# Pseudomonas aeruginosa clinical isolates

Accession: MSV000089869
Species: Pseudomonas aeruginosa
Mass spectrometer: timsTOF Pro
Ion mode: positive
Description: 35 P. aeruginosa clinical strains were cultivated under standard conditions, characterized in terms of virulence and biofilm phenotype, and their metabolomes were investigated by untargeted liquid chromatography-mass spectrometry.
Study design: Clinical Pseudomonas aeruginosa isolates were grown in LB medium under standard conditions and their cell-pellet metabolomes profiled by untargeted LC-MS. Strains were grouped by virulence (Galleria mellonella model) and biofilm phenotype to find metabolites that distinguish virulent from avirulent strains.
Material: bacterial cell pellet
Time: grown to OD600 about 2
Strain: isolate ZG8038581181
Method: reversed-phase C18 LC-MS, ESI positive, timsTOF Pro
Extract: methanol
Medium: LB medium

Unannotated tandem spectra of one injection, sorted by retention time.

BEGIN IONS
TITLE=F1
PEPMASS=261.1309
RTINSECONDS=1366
77.0384 18
103.0567 13
119.0723 20
130.0630 20
133.0539 16
146.0600 100
147.0681 30
174.0550 10
175.0643 37
188.0721 10
194.1204 23
235.0211 9
261.1333 71
END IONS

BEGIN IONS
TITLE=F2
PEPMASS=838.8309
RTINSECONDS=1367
58.0369 4
90.9764 97
91.9789 4
101.0697 3
109.1011 4
118.0638 4
131.0885 4
156.9545 10
158.9645 29
162.9411 6
172.0813 3
174.1286 7
176.9780 3
224.9422 9
226.9522 100
227.0102 3
227.9535 6
275.2413 3
292.9307 3
294.9404 7
296.9296 3
300.8929 3
362.9261 36
364.9336 3
428.8953 3
428.9163 3
429.0575 4
430.9125 26
456.4572 3
566.8866 4
634.8717 4
702.8727 3
836.5457 7
836.5739 3
836.8059 3
837.0502 8
END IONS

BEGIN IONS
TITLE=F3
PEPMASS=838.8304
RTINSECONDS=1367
67.0170 3
90.9768 90
95.0510 3
96.9226 4
101.0706 4
124.9647 3
142.0831 3
144.9990 3
156.9540 8
158.9638 31
161.0162 3
176.0657 6
223.0935 3
224.9435 6
226.9520 100
227.9530 5
239.1231 3
292.9284 4
294.9398 14
298.0221 5
347.1512 3
362.9270 36
388.1889 3
412.8544 3
430.9138 31
462.7803 3
467.2343 3
488.1821 3
496.8907 3
498.9030 6
566.8907 4
636.9628 4
689.3823 4
836.5492 5
836.7916 3
837.0598 7
END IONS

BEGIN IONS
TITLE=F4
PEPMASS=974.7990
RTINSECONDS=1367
57.0682 7
90.9769 100
101.0702 4
107.0868 8
119.0105 6
156.9543 22
158.9656 46
162.0550 18
162.0892 6
165.1124 6
172.9272 7
174.1290 5
177.0516 7
210.1166 7
224.9408 6
224.9703 5
226.9517 91
245.1172 5
265.9605 4
292.9291 17
301.2114 4
362.9276 34
372.0605 4
416.9380 5
428.9019 10
430.9128 70
431.9208 4
451.1493 5
482.9570 5
498.8999 11
501.9901 5
566.8788 8
660.4723 4
746.0925 9
779.5270 4
972.1962 5
END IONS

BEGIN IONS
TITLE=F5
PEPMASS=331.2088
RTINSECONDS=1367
91.0524 7
93.0592 6
158.0965 18
167.0755 5
171.1066 3
210.9714 3
215.0846 5
259.1251 6
272.2049 3
300.0800 3
308.6793 11
315.1892 4
331.2097 100
END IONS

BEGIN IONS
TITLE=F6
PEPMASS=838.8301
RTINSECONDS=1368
64.9777 3
83.0841 3
90.9771 100
95.0533 3
132.0830 3
133.1025 3
156.9531 6
158.9645 21
162.0504 4
215.1829 3
226.9522 58
227.9672 3
249.1476 2
257.1381 3
265.9632 3
292.9270 9
293.9309 2
294.9392 8
307.9370 3
360.9172 3
362.9262 47
379.1683 3
391.2524 2
421.3075 2
428.9102 3
430.9122 27
432.9188 3
506.9328 3
509.4097 2
566.8857 3
566.9103 3
623.3961 2
770.8533 3
781.5091 3
836.5559 3
837.0551 15
END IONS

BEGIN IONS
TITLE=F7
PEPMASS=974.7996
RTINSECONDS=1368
79.0533 4
80.9467 4
90.9766 100
96.0803 4
101.0703 11
137.0575 4
138.9046 3
142.9364 4
156.9552 19
158.9633 26
162.9419 6
172.1109 3
179.9969 3
226.9513 51
227.9545 7
228.9560 4
229.0030 4
233.0447 4
238.0990 4
292.9299 3
294.9383 7
296.9013 3
298.0321 4
301.0636 4
362.9263 23
378.9054 4
430.9132 34
496.8842 6
498.8965 6
499.9142 3
506.2554 3
564.8790 4
566.8912 7
693.8575 4
702.8610 3
778.9048 3
END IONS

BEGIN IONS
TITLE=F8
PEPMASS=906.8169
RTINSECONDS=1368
86.0008 5
90.9768 100
91.9802 6
92.9838 4
101.0742 4
105.0681 4
113.1333 4
125.1313 3
135.1138 3
156.9540 30
158.9628 47
174.1276 10
200.1421 5
213.1010 4
216.1061 4
224.9425 4
226.9527 45
228.9537 4
234.8961 3
234.9901 4
240.1713 4
265.9605 4
292.9284 7
294.9429 6
360.9143 8
362.9276 29
428.9033 5
428.9152 4
430.9129 42
441.2933 4
457.0135 4
498.8967 4
634.8865 4
638.0072 4
806.5293 4
874.1084 4
END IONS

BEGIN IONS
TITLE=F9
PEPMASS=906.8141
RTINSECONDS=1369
57.0315 4
90.9759 16
146.0598 3
157.0991 2
158.9641 34
174.1398 2
216.9221 2
226.9514 100
227.9554 4
286.8985 2
287.0875 2
292.9274 6
294.9198 4
362.9294 6
366.9035 3
376.9838 4
419.2126 3
430.9124 21
498.8970 9
518.4590 3
564.8769 4
566.8878 17
603.4151 4
632.8655 3
634.8787 18
635.8734 3
674.9861 3
694.4313 2
702.8559 12
703.8589 7
765.8310 2
768.8398 3
770.8428 4
839.5728 4
860.6136 3
873.5997 2
END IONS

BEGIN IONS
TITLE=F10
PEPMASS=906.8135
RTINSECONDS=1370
90.9765 10
91.9788 3
115.0739 3
136.9599 3
158.9639 37
174.1314 3
176.0647 5
189.1111 2
207.1010 4
224.9411 5
226.9516 100
227.9825 3
294.9359 11
297.1207 3
319.1245 2
357.1464 4
362.9273 6
368.8748 4
405.1915 3
428.8824 4
430.9142 18
474.9382 3
498.9035 15
513.9869 3
550.3608 3
566.8873 23
587.2929 3
627.8362 3
634.8711 16
636.8765 4
702.8602 24
770.8484 4
842.2319 3
865.5964 3
874.7618 2
903.9487 4
END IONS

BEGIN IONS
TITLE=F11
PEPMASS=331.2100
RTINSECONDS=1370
72.0807 11
104.9955 13
126.0986 12
134.0939 17
144.0831 10
158.0966 22
171.1059 10
189.0833 8
231.1048 9
240.2719 6
260.1303 8
272.1414 10
273.1745 6
275.1511 7
284.2651 17
299.1637 10
331.2120 100
END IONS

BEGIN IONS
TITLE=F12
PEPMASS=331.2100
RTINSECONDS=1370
98.9839 5
117.0714 7
121.0867 5
143.0768 9
144.0747 9
145.0255 7
158.0996 12
165.0963 7
170.0970 4
194.1153 4
195.1036 7
221.1802 5
263.0889 4
272.2023 4
301.1677 4
315.1865 8
331.2113 100
END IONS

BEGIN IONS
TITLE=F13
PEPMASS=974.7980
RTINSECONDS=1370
90.9764 100
91.9814 3
156.9534 12
158.9641 32
162.0497 4
162.9407 3
164.9176 5
165.1141 4
172.9275 3
175.1131 3
176.0685 3
184.9855 4
198.9419 3
226.9513 42
228.9581 3
230.9331 3
231.9032 5
301.2082 3
336.9337 3
362.9275 19
363.9229 3
368.0712 3
373.2582 4
428.9084 4
430.9132 38
446.8845 3
456.9459 3
496.8939 6
498.8259 4
498.9025 15
564.8848 3
566.8862 4
634.8707 5
636.3577 3
651.8579 4
874.5964 4
END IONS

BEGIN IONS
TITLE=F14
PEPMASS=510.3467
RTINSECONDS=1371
82.0770 8
101.0702 8
133.0862 10
143.0698 6
170.9689 5
174.9225 6
176.1473 5
177.1099 5
184.1313 5
187.0390 6
196.1120 6
214.1615 3
238.9587 5
243.1167 5
257.1183 4
270.2228 4
290.1517 4
326.2833 6
327.1966 5
327.2160 5
368.2493 4
374.0620 4
412.3995 4
421.0663 4
451.2289 4
456.3528 6
469.3275 10
469.3536 4
469.3789 5
470.3217 4
471.3326 7
486.8645 5
507.4314 4
508.3885 5
508.4844 20
510.3443 100
END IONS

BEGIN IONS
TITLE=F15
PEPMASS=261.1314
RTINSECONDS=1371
64.9266 7
107.0858 11
130.0645 10
132.0826 10
145.0863 8
146.0562 8
146.0679 11
147.0677 6
175.0669 11
177.0356 5
219.1024 7
261.1317 100
END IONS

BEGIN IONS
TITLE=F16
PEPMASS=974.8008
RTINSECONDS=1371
80.9467 5
90.9764 100
101.0717 6
132.9869 6
149.0179 7
156.9529 12
158.9637 49
162.0495 10
164.9189 6
174.1270 6
176.0640 5
215.0290 4
216.9268 5
226.9524 70
232.9016 4
238.9554 4
268.1202 4
270.1821 4
292.9275 21
294.9394 10
303.8994 5
306.1785 4
362.9253 40
428.9069 7
429.1547 4
430.9144 68
480.9040 4
483.3505 6
498.9041 8
564.9020 5
566.8829 5
566.9022 4
630.1670 4
634.8755 9
700.8516 7
770.8343 5
END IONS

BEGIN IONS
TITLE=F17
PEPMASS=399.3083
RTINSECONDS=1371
84.9632 6
94.0253 12
96.0145 5
101.0743 5
129.9843 3
134.0985 6
136.0732 6
139.1001 3
150.0877 9
151.0340 3
156.9577 3
158.0952 3
190.0693 4
194.1172 6
210.1099 6
215.1255 4
219.0945 4
226.9485 5
236.1253 5
289.1407 5
310.1020 5
397.3367 4
399.3084 100
END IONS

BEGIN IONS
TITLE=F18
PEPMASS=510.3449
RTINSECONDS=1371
59.0602 13
64.9840 4
100.9171 7
101.0700 4
102.0762 5
133.0871 8
160.1112 7
169.0750 6
174.1327 4
184.1160 4
194.1173 3
214.1616 7
226.9510 4
229.1434 5
238.9557 5
265.9630 3
282.2293 4
302.1886 5
304.2628 4
307.1206 4
310.2562 4
313.1863 3
316.1716 7
327.2097 3
363.1905 3
382.2529 3
438.3608 6
440.4208 5
441.3018 10
443.3063 3
452.4402 3
469.3259 9
492.4654 4
508.4878 7
508.7346 5
510.3427 100
END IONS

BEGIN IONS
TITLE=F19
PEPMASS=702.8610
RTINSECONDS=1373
71.0879 3
90.9765 86
156.9548 8
158.9644 19
224.9395 2
226.9514 100
228.9526 3
292.9313 3
294.9404 3
362.9256 13
430.9106 4
446.3710 2
700.6714 5
END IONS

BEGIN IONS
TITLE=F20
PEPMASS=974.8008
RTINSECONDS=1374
90.9767 100
101.0702 5
124.9399 5
130.9901 5
156.9541 11
158.9639 45
160.9665 4
161.0177 9
162.0480 6
174.1278 13
175.0304 5
176.0623 7
190.1209 4
201.0367 4
224.9404 11
226.9516 74
227.9557 4
242.9229 5
292.9348 4
294.9432 9
301.2106 6
362.9289 34
363.9337 7
368.0665 4
382.1454 5
430.9151 41
431.9184 5
439.9578 4
496.8965 6
498.9035 23
504.0541 5
508.1410 5
566.8923 11
593.3747 5
637.9724 4
772.4506 5
END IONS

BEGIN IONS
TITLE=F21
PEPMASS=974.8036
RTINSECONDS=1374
90.9768 100
92.9794 5
98.9179 3
102.0758 6
156.9553 12
157.9529 4
158.9637 44
159.9675 3
162.0512 8
184.9850 4
217.0793 5
226.9511 59
227.9549 7
232.9023 5
239.0112 4
258.9666 4
294.9356 9
323.0818 5
362.9258 19
368.0683 3
373.0202 3
428.9110 3
430.9121 39
444.8835 5
457.3287 3
498.8975 17
507.3948 7
545.2260 3
566.8962 6
629.3638 4
634.8765 6
709.0495 3
814.8728 4
828.7957 4
943.6761 4
972.9242 4
END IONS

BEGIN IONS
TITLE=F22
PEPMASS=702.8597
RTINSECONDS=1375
89.0598 3
90.9764 64
156.9558 5
158.9634 14
224.9411 5
226.9516 100
227.9546 8
228.9574 3
292.9299 4
294.9383 10
295.1496 2
362.9280 10
430.9147 6
700.6711 3
END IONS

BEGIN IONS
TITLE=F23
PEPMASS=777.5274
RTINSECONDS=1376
81.0415 2
89.0617 3
90.9745 3
96.9237 2
101.0730 7
106.9503 4
150.0534 3
158.9651 2
164.0269 3
176.0662 3
225.9445 3
226.9519 8
241.0100 2
242.2815 2
293.2026 3
312.0416 5
357.0632 2
429.0861 2
430.9131 2
437.0147 2
437.0733 3
446.8814 2
447.3513 3
466.3029 3
518.3519 2
572.0391 2
639.8504 2
640.0834 2
718.8430 2
747.6378 3
757.0090 8
757.5009 3
775.5617 2
775.6751 3
775.7690 3
777.5272 100
END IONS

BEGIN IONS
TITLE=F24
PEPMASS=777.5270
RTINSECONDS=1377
59.0600 3
82.0335 3
90.9757 3
101.0711 2
102.0730 2
140.0690 4
142.9401 3
156.9560 3
158.9622 7
167.1121 2
174.1281 7
176.0647 4
184.9854 3
194.1178 3
226.9508 3
233.0407 3
242.9257 2
245.1121 2
269.9959 3
352.2476 3
361.2660 2
368.8697 3
446.9050 2
525.4232 2
566.8888 4
573.1263 2
708.9062 2
721.6271 2
756.5061 6
757.0088 7
775.3929 4
777.5261 100
END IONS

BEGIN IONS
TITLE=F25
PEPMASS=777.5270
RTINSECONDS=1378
59.0661 3
90.9769 16
99.0813 4
106.9492 4
140.0340 2
172.9692 2
176.0645 2
190.0731 3
226.9531 13
231.0642 2
271.9800 2
281.2018 2
310.9160 2
312.0140 2
331.2161 3
350.1656 2
352.2447 2
356.0694 2
413.2534 2
446.0110 2
446.8902 4
449.3606 2
505.9775 2
514.0967 3
569.3167 2
577.8864 2
634.8846 2
641.4731 2
691.4573 3
731.6166 2
750.8473 2
756.5045 2
775.5750 2
775.6836 2
775.7819 3
777.5256 100
END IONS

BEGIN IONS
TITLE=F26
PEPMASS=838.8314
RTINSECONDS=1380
90.9768 100
92.9796 5
101.0710 3
134.0593 3
156.9540 9
157.9564 4
158.0948 7
158.9640 32
160.0766 3
175.1291 3
184.1146 3
194.1154 4
226.9513 97
226.9947 4
230.9211 4
241.1966 4
292.9285 11
294.9372 23
298.0283 5
310.9143 3
361.9157 3
362.9283 44
373.1885 4
394.3059 3
402.1998 3
405.2095 3
428.9016 4
430.9178 25
431.9214 5
437.1882 6
496.8939 6
498.8955 3
554.8715 4
564.8798 5
700.5082 3
836.7914 3
END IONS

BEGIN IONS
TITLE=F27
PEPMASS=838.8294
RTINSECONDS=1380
57.0692 3
82.9454 2
90.9765 81
91.9819 2
126.9731 2
156.9552 7
158.9633 17
174.1288 2
175.0348 2
176.9736 2
214.1380 3
214.1556 3
224.9367 3
226.9512 100
227.9518 4
242.9263 2
255.1546 2
275.0679 3
292.9305 5
294.9369 16
362.9255 36
430.9132 28
431.9180 3
447.8925 2
496.8915 2
498.9026 7
507.4215 3
566.8881 3
770.4783 2
829.6935 2
835.6641 3
836.5097 2
836.7897 2
END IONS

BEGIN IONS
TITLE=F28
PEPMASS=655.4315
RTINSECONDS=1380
59.0601 3
73.0285 3
90.9786 2
105.0434 2
162.9387 2
176.1405 2
184.9876 2
189.0318 2
206.0539 4
207.1015 3
209.1023 3
209.1246 2
210.1299 2
215.1184 2
223.1310 2
226.9532 4
229.1790 2
235.0334 2
238.1575 2
242.1865 2
250.1582 3
252.2318 2
317.9353 2
342.3175 2
401.2987 2
404.9427 2
471.3287 2
530.3375 2
556.4824 2
588.3826 2
598.5347 3
612.5188 2
640.4128 2
653.5766 2
653.6733 3
655.4324 100
END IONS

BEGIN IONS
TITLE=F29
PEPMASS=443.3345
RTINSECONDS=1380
90.9781 14
134.0948 5
148.1150 5
160.1128 4
198.1257 7
205.0919 7
215.0909 6
224.1205 6
238.9552 4
242.9234 5
249.1149 6
255.1242 5
263.9217 4
317.0763 6
374.3290 9
401.2791 3
427.1856 4
443.3353 100
END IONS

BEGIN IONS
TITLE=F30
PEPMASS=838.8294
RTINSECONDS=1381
90.9764 92
91.0685 2
156.9549 17
158.9642 25
161.0157 3
162.0500 2
176.0646 5
177.1263 3
185.1197 3
191.1446 3
215.1000 3
216.1774 3
226.9519 100
227.9603 3
231.0420 3
233.0354 3
247.0587 3
247.2360 3
275.1633 3
292.9281 3
294.9385 13
354.2613 2
356.2080 3
360.9257 3
362.9272 22
372.1693 4
428.8988 6
430.9105 13
431.9218 6
498.8896 3
504.8499 2
566.8873 3
777.0394 3
787.8214 2
836.7855 3
837.0555 3
END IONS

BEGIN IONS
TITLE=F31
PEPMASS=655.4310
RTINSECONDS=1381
77.0059 2
80.9493 2
90.9782 3
101.0713 4
135.0056 3
139.0732 3
147.9941 3
171.1457 2
177.1137 2
179.0293 2
181.9514 2
190.0673 2
191.0295 3
204.0444 2
206.0993 4
213.0475 2
213.1513 2
214.1610 2
226.9519 4
239.1254 2
244.2098 2
263.0727 4
283.1474 2
311.2367 2
315.1840 2
333.2018 2
418.3472 2
444.3579 2
447.3843 2
479.3414 2
520.0834 2
570.3945 2
653.4404 4
653.5754 2
653.6596 2
655.4302 100
END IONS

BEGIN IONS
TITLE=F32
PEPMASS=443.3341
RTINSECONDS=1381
59.0601 7
98.9849 5
108.0819 10
175.1355 11
177.0598 5
196.0966 9
207.1098 5
238.1593 3
241.0849 4
245.1172 4
260.1435 3
300.1558 4
316.2956 4
368.2200 4
372.1718 3
377.0954 4
443.3337 100
END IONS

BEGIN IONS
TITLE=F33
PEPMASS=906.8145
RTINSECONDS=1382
90.9775 17
123.0798 3
158.9637 31
170.0938 5
174.1253 4
176.9346 4
224.9407 7
225.9345 4
226.9511 100
227.9548 7
292.9316 8
299.0880 3
310.9301 4
321.9584 4
360.9208 4
362.9264 18
378.9089 3
401.2103 5
423.9528 3
430.9110 20
443.3066 3
483.3434 3
498.8998 17
566.8918 13
567.8928 5
577.3769 3
634.8748 36
700.8428 3
702.8635 13
703.8569 3
770.8482 4
776.5222 3
833.4941 4
838.8148 5
838.8438 4
864.7519 3
END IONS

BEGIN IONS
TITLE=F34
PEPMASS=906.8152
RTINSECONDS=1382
90.9767 100
132.9883 4
156.9558 8
157.1009 3
158.9641 31
165.1125 5
173.1089 4
183.1037 4
189.0761 3
198.1252 4
202.0975 4
220.1305 3
226.9516 80
227.9584 7
232.8971 5
237.0363 4
270.9805 3
292.9283 9
294.7985 3
294.9386 4
298.0211 3
300.1567 4
351.1795 3
355.2215 3
360.9131 13
362.9286 28
428.9079 11
430.9139 46
431.9219 4
496.8879 4
498.9009 14
514.4517 4
564.8790 3
797.6305 4
873.6920 3
904.0460 5
END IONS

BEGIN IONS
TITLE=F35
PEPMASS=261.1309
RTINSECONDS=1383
75.0637 14
130.0645 11
146.0618 9
147.0699 8
174.0667 8
175.0626 21
176.1081 12
188.0676 10
261.1305 100
END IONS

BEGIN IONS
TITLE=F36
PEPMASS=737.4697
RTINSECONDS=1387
57.0350 5
57.0713 3
90.9766 37
93.0719 6
135.0020 3
153.0916 3
156.9534 3
158.0998 3
158.9505 5
158.9640 5
159.9661 3
170.0891 3
171.1001 3
172.1146 3
175.0342 3
176.1385 3
224.9430 5
226.9532 15
242.9258 3
271.1183 3
276.1729 4
293.1361 3
294.9365 3
325.0651 3
328.0183 3
347.2464 3
362.9232 8
375.1538 3
397.1589 4
402.2032 3
430.9174 9
436.3304 5
635.5137 3
646.8411 3
735.6542 3
737.4695 100
END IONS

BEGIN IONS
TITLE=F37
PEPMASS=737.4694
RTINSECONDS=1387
90.9766 31
91.9802 10
99.0790 5
101.0701 9
120.0013 5
121.0154 4
134.0970 7
156.9539 9
158.9526 7
158.9632 7
159.1005 6
162.9970 5
174.9404 5
191.0256 6
195.1056 4
198.1251 4
198.9561 5
206.0947 4
216.1752 5
216.9220 8
224.9441 5
226.9523 24
230.0355 4
264.1360 5
294.9360 5
312.9701 4
315.1902 4
317.1981 5
329.0607 5
362.9350 5
430.9131 10
498.9006 6
514.3135 4
566.8803 4
735.1741 6
737.4713 100
END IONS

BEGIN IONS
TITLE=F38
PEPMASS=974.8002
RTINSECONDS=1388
87.0806 3
90.9759 13
145.0675 3
158.9639 8
218.9165 4
226.9514 100
226.9738 3
227.9574 4
242.9256 3
265.9615 3
292.9222 4
294.9355 5
296.0110 3
298.0244 3
334.1757 2
362.9267 20
430.9161 9
435.9758 4
476.0587 3
491.2767 2
496.2561 3
498.9043 4
566.8885 10
578.3712 3
634.8714 11
700.8680 4
702.8599 24
728.8193 4
741.9620 2
770.8472 9
838.7889 4
838.8340 9
874.7903 3
906.8537 2
927.6642 3
942.1747 3
END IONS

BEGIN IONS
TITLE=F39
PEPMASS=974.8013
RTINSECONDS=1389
80.9470 3
90.9765 100
106.9493 3
137.0608 4
156.9535 4
158.9642 61
161.0976 4
174.1326 5
175.0338 6
198.1257 3
226.9529 52
230.9254 3
232.0914 4
234.0923 4
243.0581 4
277.1372 3
286.1585 4
289.0610 4
334.8569 3
362.9269 21
375.0050 4
421.0851 4
423.2460 3
430.9154 30
434.0010 5
453.1454 3
496.8901 10
498.9008 16
507.4759 3
521.2669 3
566.8878 9
634.8727 5
702.8643 4
768.9813 3
839.5411 3
907.8293 4
END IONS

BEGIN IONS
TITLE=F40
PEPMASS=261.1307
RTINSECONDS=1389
58.0728 15
114.0909 19
117.0578 16
131.0618 10
133.0531 6
146.0584 14
147.0677 14
162.0538 13
176.0658 11
187.9980 15
188.0716 12
202.0741 16
261.1314 100
END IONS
